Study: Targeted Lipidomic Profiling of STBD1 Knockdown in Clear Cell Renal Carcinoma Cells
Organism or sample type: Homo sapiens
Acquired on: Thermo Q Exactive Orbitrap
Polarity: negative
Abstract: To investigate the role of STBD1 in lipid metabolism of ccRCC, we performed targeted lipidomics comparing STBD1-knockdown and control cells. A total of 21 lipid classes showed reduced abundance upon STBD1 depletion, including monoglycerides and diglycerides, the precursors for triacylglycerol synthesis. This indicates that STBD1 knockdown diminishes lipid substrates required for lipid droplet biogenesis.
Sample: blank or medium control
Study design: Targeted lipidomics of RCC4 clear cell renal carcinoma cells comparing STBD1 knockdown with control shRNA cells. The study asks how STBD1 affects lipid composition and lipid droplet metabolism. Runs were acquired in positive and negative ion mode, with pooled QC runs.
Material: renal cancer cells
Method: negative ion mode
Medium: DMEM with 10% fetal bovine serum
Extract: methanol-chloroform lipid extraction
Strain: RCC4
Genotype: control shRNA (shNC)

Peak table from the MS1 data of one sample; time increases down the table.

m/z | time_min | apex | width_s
751.567 | 12.32 | 4.6e4 | 8
654.580 | 12.32 | 4.1e4 | 7
1238.755 | 12.32 | 3.9e4 | 8
752.569 | 12.32 | 3.6e4 | 5
1384.757 | 12.32 | 3.5e4 | 7
1306.740 | 12.32 | 2.7e4 | 7
226.962 | 12.32 | 1.7e4 | 23
1197.784 | 12.32 | 1.7e4 | 8
487.323 | 12.32 | 1.6e4 | 51
913.666 | 12.32 | 1.6e4 | 16
383.190 | 12.32 | 1.6e4 | 26
662.832 | 12.32 | 1.6e4 | 18
760.841 | 12.32 | 1.5e4 | 28
257.140 | 12.32 | 1.5e4 | 16
219.878 | 12.32 | 1.3e4 | 28
214.145 | 12.32 | 1.3e4 | 51
398.887 | 12.32 | 1.2e4 | 21
798.809 | 12.32 | 1.2e4 | 20
1465.971 | 12.32 | 1.2e4 | 38
286.862 | 12.32 | 1.1e4 | 57
379.922 | 12.32 | 1.0e4 | 10
944.651 | 12.34 | 9.4e4 | 8
866.593 | 12.34 | 6.3e4 | 8
864.594 | 12.34 | 5.0e4 | 8
956.616 | 12.34 | 2.4e4 | 10
595.860 | 12.34 | 1.9e4 | 66
1265.983 | 12.34 | 1.4e4 | 48
692.855 | 12.34 | 1.4e4 | 53
426.849 | 12.34 | 1.2e4 | 28
207.066 | 12.34 | 1.2e4 | 28
710.633 | 12.37 | 8.4e4 | 7
700.602 | 12.37 | 8.2e4 | 7
966.648 | 12.37 | 6.7e4 | 8
824.612 | 12.37 | 4.4e4 | 7
727.622 | 12.37 | 3.9e4 | 7
888.631 | 12.37 | 3.3e4 | 7
806.597 | 12.37 | 1.9e4 | 15
531.884 | 12.37 | 1.3e4 | 51
443.898 | 12.37 | 1.2e4 | 23
206.942 | 12.37 | 1.1e4 | 39
780.827 | 12.37 | 1.1e4 | 18
692.621 | 12.40 | 6.3e4 | 12
682.593 | 12.40 | 4.9e4 | 15
740.642 | 12.40 | 4.0e4 | 8
848.619 | 12.40 | 3.1e4 | 7
731.617 | 12.40 | 2.1e4 | 10
674.587 | 12.40 | 2.0e4 | 7
684.590 | 12.40 | 1.8e4 | 8
868.690 | 12.43 | 1.1e5 | 8
695.595 | 12.43 | 8.5e4 | 7
858.661 | 12.43 | 6.5e4 | 7
792.582 | 12.43 | 4.7e4 | 7
712.526 | 12.43 | 3.1e4 | 7
714.523 | 12.43 | 2.9e4 | 7
844.804 | 12.43 | 1.4e4 | 8
663.847 | 12.43 | 1.3e4 | 31
571.870 | 12.43 | 1.0e4 | 12
730.820 | 12.46 | 1.3e4 | 51
937.681 | 12.46 | 1.2e4 | 7
632.809 | 12.46 | 1.1e4 | 15
652.590 | 12.48 | 6.0e4 | 7
642.561 | 12.48 | 4.6e4 | 7
248.966 | 12.48 | 1.1e4 | 7
842.787 | 12.48 | 1.1e4 | 20
240.871 | 12.48 | 1.0e4 | 12
910.662 | 12.51 | 1.0e5 | 7
864.671 | 12.51 | 7.6e4 | 8
859.660 | 12.51 | 6.8e4 | 10
1044.758 | 12.51 | 6.3e4 | 7
866.670 | 12.51 | 3.4e4 | 10
812.620 | 12.51 | 1.9e4 | 10
672.574 | 12.51 | 1.6e4 | 12
386.863 | 12.51 | 1.4e4 | 31
731.581 | 12.51 | 1.2e4 | 8
890.666 | 12.51 | 1.2e4 | 15
281.213 | 12.51 | 1.1e4 | 23
233.931 | 12.51 | 1.1e4 | 31
420.898 | 12.51 | 1.1e4 | 12
511.885 | 12.51 | 1.1e4 | 28
824.580 | 12.54 | 4.5e4 | 13
892.568 | 12.54 | 3.2e4 | 10
255.124 | 12.54 | 1.1e4 | 49
786.602 | 12.57 | 1.6e4 | 7
960.555 | 12.57 | 1.5e4 | 8
694.592 | 12.57 | 1.3e4 | 7
404.882 | 12.57 | 1.2e4 | 33
657.890 | 12.57 | 1.2e4 | 46
619.435 | 12.57 | 1.1e4 | 20
239.165 | 12.57 | 1.1e4 | 39
972.737 | 12.59 | 1.0e5 | 8
1076.701 | 12.59 | 9.7e4 | 7
1222.704 | 12.59 | 6.5e4 | 7
1144.689 | 12.59 | 5.0e4 | 7
1035.732 | 12.59 | 4.7e4 | 8
1290.693 | 12.59 | 3.2e4 | 7
1212.676 | 12.59 | 2.8e4 | 7
678.605 | 12.62 | 5.4e4 | 6
299.223 | 12.62 | 1.6e4 | 41
471.333 | 12.62 | 1.4e4 | 18
200.940 | 12.62 | 1.1e4 | 16
379.269 | 12.65 | 1.6e4 | 30
854.832 | 12.65 | 1.4e4 | 53
285.909 | 12.65 | 1.4e4 | 26
297.171 | 12.65 | 1.0e4 | 11
473.283 | 12.67 | 8.1e4 | 11
1250.796 | 12.67 | 3.2e4 | 7
1173.784 | 12.67 | 2.3e4 | 7
335.891 | 12.67 | 1.5e4 | 30
669.550 | 12.67 | 1.5e4 | 8
628.797 | 12.67 | 1.3e4 | 53
491.360 | 12.67 | 1.2e4 | 18
283.228 | 12.67 | 1.2e4 | 15
299.919 | 12.67 | 1.2e4 | 54
712.839 | 12.67 | 1.1e4 | 15
684.548 | 12.70 | 7.5e4 | 7
675.517 | 12.70 | 5.5e4 | 8
507.876 | 12.70 | 2.4e4 | 119
562.824 | 12.70 | 1.6e4 | 51
732.592 | 12.70 | 1.5e4 | 7
757.417 | 12.70 | 1.4e4 | 7
443.302 | 12.70 | 1.2e4 | 18
940.626 | 12.70 | 1.2e4 | 15
798.808 | 12.70 | 1.2e4 | 23
922.818 | 12.70 | 1.2e4 | 11
758.608 | 12.73 | 1.2e5 | 13
826.595 | 12.73 | 2.7e4 | 16
1030.597 | 12.73 | 2.6e4 | 18
702.535 | 12.73 | 2.6e4 | 10
782.608 | 12.73 | 2.4e4 | 18
254.917 | 12.73 | 2.4e4 | 38
776.815 | 12.73 | 2.0e4 | 49
963.613 | 12.73 | 1.9e4 | 31
344.136 | 12.73 | 1.6e4 | 16
886.711 | 12.73 | 1.6e4 | 13
598.856 | 12.73 | 1.2e4 | 46
490.824 | 12.73 | 1.2e4 | 43
1098.584 | 12.73 | 1.2e4 | 15
227.894 | 12.76 | 1.3e4 | 30
789.548 | 12.76 | 1.3e4 | 8
894.582 | 12.76 | 1.2e4 | 8
379.922 | 12.76 | 1.1e4 | 20
711.560 | 12.78 | 7.0e4 | 8
862.656 | 12.78 | 1.8e4 | 7
701.534 | 12.78 | 1.6e4 | 10
328.169 | 12.78 | 1.3e4 | 15
299.187 | 12.78 | 1.1e4 | 15
497.848 | 12.78 | 1.0e4 | 20
995.667 | 12.81 | 6.2e4 | 21
670.592 | 12.81 | 6.2e4 | 7
680.621 | 12.81 | 6.0e4 | 7
870.705 | 12.81 | 4.8e4 | 7
1063.654 | 12.81 | 4.0e4 | 13
1131.641 | 12.81 | 2.6e4 | 13
706.813 | 12.81 | 1.8e4 | 72
919.652 | 12.81 | 1.1e4 | 10
914.687 | 12.84 | 8.2e4 | 18
928.683 | 12.84 | 8.1e4 | 11
982.674 | 12.84 | 2.1e4 | 15
257.819 | 12.84 | 2.0e4 | 16
850.785 | 12.84 | 1.9e4 | 11
824.770 | 12.84 | 1.8e4 | 25
825.765 | 12.84 | 1.7e4 | 10
1199.628 | 12.84 | 1.7e4 | 10
226.963 | 12.84 | 1.5e4 | 13
1121.612 | 12.84 | 1.2e4 | 8
626.800 | 12.86 | 1.5e4 | 56
784.623 | 12.89 | 1.5e4 | 13
754.657 | 12.92 | 6.5e4 | 8
888.670 | 12.92 | 6.4e4 | 23
996.671 | 12.92 | 4.3e4 | 19
589.901 | 12.92 | 2.6e4 | 37
205.839 | 12.92 | 1.9e4 | 13
511.853 | 12.92 | 1.8e4 | 58
646.615 | 12.95 | 1.0e5 | 6
781.508 | 12.95 | 9.4e4 | 6
744.629 | 12.95 | 8.6e4 | 7
1088.744 | 12.95 | 8.5e4 | 6
771.480 | 12.95 | 5.5e4 | 6
950.692 | 12.95 | 5.4e4 | 6
718.614 | 12.95 | 4.7e4 | 15
731.631 | 12.95 | 4.6e4 | 6
804.604 | 12.95 | 4.1e4 | 6
771.643 | 12.95 | 3.3e4 | 7
566.903 | 12.98 | 2.7e4 | 24
294.953 | 12.98 | 2.7e4 | 39
474.309 | 12.98 | 2.5e4 | 18
254.926 | 12.98 | 2.4e4 | 18
377.273 | 12.98 | 2.1e4 | 16
241.108 | 12.98 | 1.7e4 | 26
782.832 | 13.00 | 5.0e4 | 16
468.897 | 13.00 | 4.8e4 | 16
283.170 | 13.00 | 4.7e4 | 13
786.843 | 13.00 | 4.0e4 | 18
962.609 | 13.00 | 3.8e4 | 11
430.927 | 13.00 | 3.8e4 | 11
202.939 | 13.00 | 3.6e4 | 11
269.155 | 13.00 | 3.1e4 | 15
215.165 | 13.00 | 2.9e4 | 15
940.702 | 13.00 | 2.8e4 | 18
391.897 | 13.00 | 2.8e4 | 15
213.015 | 13.00 | 2.3e4 | 18
233.155 | 13.00 | 2.1e4 | 19
310.931 | 13.03 | 1.1e5 | 15
955.606 | 13.03 | 1.1e5 | 8
582.882 | 13.03 | 9.9e4 | 168
650.869 | 13.03 | 8.8e4 | 165
368.890 | 13.03 | 8.3e4 | 15
236.105 | 13.03 | 8.3e4 | 8
945.577 | 13.03 | 6.7e4 | 6
240.928 | 13.03 | 6.5e4 | 6
512.879 | 13.03 | 6.3e4 | 15
1023.594 | 13.03 | 6.3e4 | 5
504.865 | 13.03 | 6.3e4 | 65
1091.581 | 13.03 | 6.1e4 | 6
213.113 | 13.03 | 5.5e4 | 16
498.915 | 13.03 | 5.4e4 | 11
536.884 | 13.03 | 5.3e4 | 11
935.548 | 13.03 | 5.1e4 | 6
436.878 | 13.03 | 4.4e4 | 124
648.855 | 13.03 | 4.4e4 | 26
453.927 | 13.03 | 4.3e4 | 16
940.649 | 13.03 | 4.2e4 | 6
312.205 | 13.03 | 4.0e4 | 13
421.227 | 13.03 | 3.3e4 | 13
556.873 | 13.03 | 3.2e4 | 15
213.149 | 13.03 | 3.1e4 | 15
328.904 | 13.03 | 3.1e4 | 13
288.859 | 13.03 | 3.1e4 | 15
605.889 | 13.03 | 3.0e4 | 59
265.951 | 13.03 | 3.0e4 | 18
396.891 | 13.03 | 2.8e4 | 152
247.983 | 13.03 | 2.6e4 | 21
494.835 | 13.03 | 2.0e4 | 16
868.606 | 13.05 | 7.6e4 | 10
941.664 | 13.05 | 7.5e4 | 8
708.607 | 13.05 | 6.0e4 | 7
221.154 | 13.05 | 4.6e4 | 13
640.840 | 13.05 | 4.5e4 | 16
985.637 | 13.05 | 4.3e4 | 13
987.648 | 13.05 | 3.7e4 | 8
473.307 | 13.05 | 3.6e4 | 246
248.986 | 13.05 | 3.3e4 | 91
300.902 | 13.05 | 2.6e4 | 15
511.885 | 13.05 | 2.5e4 | 19
243.196 | 13.05 | 2.4e4 | 18
598.855 | 13.05 | 2.4e4 | 8
201.149 | 13.05 | 2.2e4 | 38
718.638 | 13.08 | 5.5e4 | 7
936.593 | 13.08 | 4.5e4 | 6
366.875 | 13.08 | 2.7e4 | 32
1004.581 | 13.08 | 2.4e4 | 5
851.635 | 13.11 | 3.0e4 | 5
643.851 | 13.14 | 1.4e4 | 10
729.543 | 13.16 | 7.3e4 | 7
686.595 | 13.16 | 3.2e4 | 7
882.705 | 13.16 | 2.8e4 | 7
435.895 | 13.16 | 1.7e4 | 51
662.832 | 13.16 | 1.7e4 | 31
730.821 | 13.16 | 1.6e4 | 51
997.682 | 13.16 | 1.4e4 | 21
438.875 | 13.16 | 1.4e4 | 11
862.711 | 13.19 | 4.9e4 | 20
930.700 | 13.19 | 1.5e4 | 21
630.812 | 13.19 | 1.0e4 | 11
365.888 | 13.24 | 1.3e4 | 52
325.863 | 13.27 | 1.7e4 | 54
863.715 | 13.27 | 1.6e4 | 11
691.538 | 13.27 | 1.4e4 | 13
952.706 | 13.30 | 2.5e4 | 7
788.546 | 13.30 | 1.9e4 | 34
257.213 | 13.30 | 1.4e4 | 51
233.931 | 13.30 | 1.2e4 | 13
307.923 | 13.30 | 1.0e4 | 18
874.691 | 13.32 | 6.0e4 | 10
762.624 | 13.32 | 5.6e4 | 7
229.920 | 13.32 | 2.8e4 | 52
784.830 | 13.32 | 1.5e4 | 51
802.486 | 13.32 | 1.5e4 | 29
398.887 | 13.32 | 1.2e4 | 38
579.873 | 13.32 | 1.2e4 | 15
426.849 | 13.32 | 1.2e4 | 51
1365.976 | 13.32 | 1.2e4 | 52
833.611 | 13.32 | 1.1e4 | 11
281.854 | 13.32 | 1.0e4 | 16
840.790 | 13.35 | 2.5e4 | 21
211.097 | 13.35 | 2.0e4 | 29
696.784 | 13.35 | 2.0e4 | 13
628.797 | 13.35 | 1.7e4 | 49
851.789 | 13.35 | 1.6e4 | 52
225.150 | 13.35 | 1.4e4 | 16
228.161 | 13.35 | 1.3e4 | 51
243.124 | 13.35 | 1.2e4 | 51
422.837 | 13.35 | 1.2e4 | 11
519.840 | 13.35 | 1.1e4 | 38
372.902 | 13.35 | 1.1e4 | 21
463.897 | 13.35 | 1.0e4 | 46
404.883 | 13.35 | 1.0e4 | 39
529.869 | 13.35 | 1.0e4 | 28
916.663 | 13.38 | 9.3e4 | 8
894.623 | 13.38 | 9.2e4 | 8
892.626 | 13.38 | 8.0e4 | 6
704.539 | 13.38 | 7.6e4 | 6
702.541 | 13.38 | 6.6e4 | 6
812.699 | 13.38 | 5.9e4 | 6
984.650 | 13.38 | 3.9e4 | 6
233.103 | 13.38 | 1.9e4 | 46
850.820 | 13.38 | 1.9e4 | 51
238.892 | 13.38 | 1.9e4 | 16
957.623 | 13.38 | 1.8e4 | 6
666.844 | 13.38 | 1.6e4 | 54
854.831 | 13.38 | 1.6e4 | 54
271.156 | 13.38 | 1.6e4 | 25
229.181 | 13.38 | 1.4e4 | 23
333.136 | 13.38 | 1.4e4 | 31
393.894 | 13.38 | 1.2e4 | 52
312.885 | 13.38 | 1.2e4 | 16
564.821 | 13.38 | 1.2e4 | 47
222.970 | 13.38 | 1.1e4 | 16
359.208 | 13.38 | 1.1e4 | 26
758.645 | 13.41 | 2.8e4 | 6
279.857 | 13.41 | 2.3e4 | 54
834.800 | 13.41 | 2.1e4 | 52
844.803 | 13.41 | 1.7e4 | 21
255.197 | 13.41 | 1.5e4 | 34
948.775 | 13.41 | 1.4e4 | 52
471.333 | 13.41 | 1.4e4 | 51
395.909 | 13.41 | 1.3e4 | 52
497.848 | 13.41 | 1.2e4 | 34
738.664 | 13.43 | 3.3e4 | 8
728.634 | 13.43 | 2.6e4 | 10
315.834 | 13.43 | 1.9e4 | 54
299.223 | 13.43 | 1.6e4 | 41
207.139 | 13.43 | 1.3e4 | 52
1265.983 | 13.43 | 1.1e4 | 24
696.608 | 13.46 | 1.1e5 | 6
702.619 | 13.46 | 5.7e4 | 7
712.649 | 13.46 | 5.5e4 | 7
723.628 | 13.46 | 4.2e4 | 6
820.614 | 13.46 | 3.7e4 | 6
729.637 | 13.46 | 3.1e4 | 8
699.614 | 13.46 | 2.0e4 | 8
852.646 | 13.49 | 1.4e4 | 15
511.885 | 13.49 | 1.1e4 | 34
271.192 | 13.51 | 2.3e4 | 54
630.812 | 13.51 | 1.4e4 | 33
297.208 | 13.51 | 1.3e4 | 34
569.848 | 13.51 | 1.3e4 | 52
980.775 | 13.51 | 1.1e4 | 26
794.599 | 13.54 | 8.7e4 | 7
860.675 | 13.54 | 6.7e4 | 7
716.540 | 13.54 | 5.6e4 | 7
714.542 | 13.54 | 4.9e4 | 7
938.691 | 13.54 | 2.9e4 | 7
506.862 | 13.54 | 1.7e4 | 52
887.695 | 13.54 | 1.5e4 | 7
700.602 | 13.57 | 5.0e4 | 7
1046.774 | 13.57 | 4.5e4 | 8
710.632 | 13.57 | 3.8e4 | 7
833.795 | 13.57 | 3.6e4 | 78
814.634 | 13.57 | 2.7e4 | 8
503.882 | 13.57 | 1.1e4 | 51
784.624 | 13.59 | 3.9e4 | 12
732.630 | 13.59 | 2.3e4 | 7
742.658 | 13.59 | 1.5e4 | 7
488.886 | 13.59 | 1.3e4 | 28
299.920 | 13.59 | 1.1e4 | 52
307.852 | 13.62 | 1.1e4 | 28
626.799 | 13.65 | 1.9e4 | 54
214.783 | 13.65 | 1.3e4 | 33
312.885 | 13.65 | 1.0e4 | 16
517.843 | 13.65 | 1.0e4 | 23
231.918 | 13.68 | 1.6e4 | 43
464.879 | 13.68 | 1.4e4 | 44
241.946 | 13.68 | 1.4e4 | 52
762.775 | 13.68 | 1.2e4 | 30
579.841 | 13.68 | 1.1e4 | 25
710.826 | 13.68 | 1.1e4 | 39
501.825 | 13.68 | 1.1e4 | 33
377.273 | 13.68 | 1.1e4 | 29
599.872 | 13.68 | 1.0e4 | 28
671.566 | 13.71 | 3.7e4 | 7
375.878 | 13.71 | 1.7e4 | 28
217.865 | 13.71 | 1.5e4 | 21
600.855 | 13.71 | 1.2e4 | 33
823.767 | 13.73 | 4.5e4 | 135
712.579 | 13.73 | 2.9e4 | 7
703.547 | 13.73 | 2.8e4 | 7
786.639 | 13.73 | 2.6e4 | 13
379.269 | 13.73 | 1.7e4 | 21
842.791 | 13.73 | 1.6e4 | 33
715.454 | 13.73 | 1.5e4 | 44
900.671 | 13.73 | 1.3e4 | 15
394.892 | 13.73 | 1.2e4 | 21
335.892 | 13.73 | 1.1e4 | 33
702.878 | 13.73 | 1.1e4 | 28
485.349 | 13.73 | 1.0e4 | 30
359.208 | 13.73 | 1.0e4 | 16
825.766 | 13.76 | 1.8e4 | 64
424.834 | 13.76 | 1.3e4 | 51
673.876 | 13.79 | 1.8e4 | 166
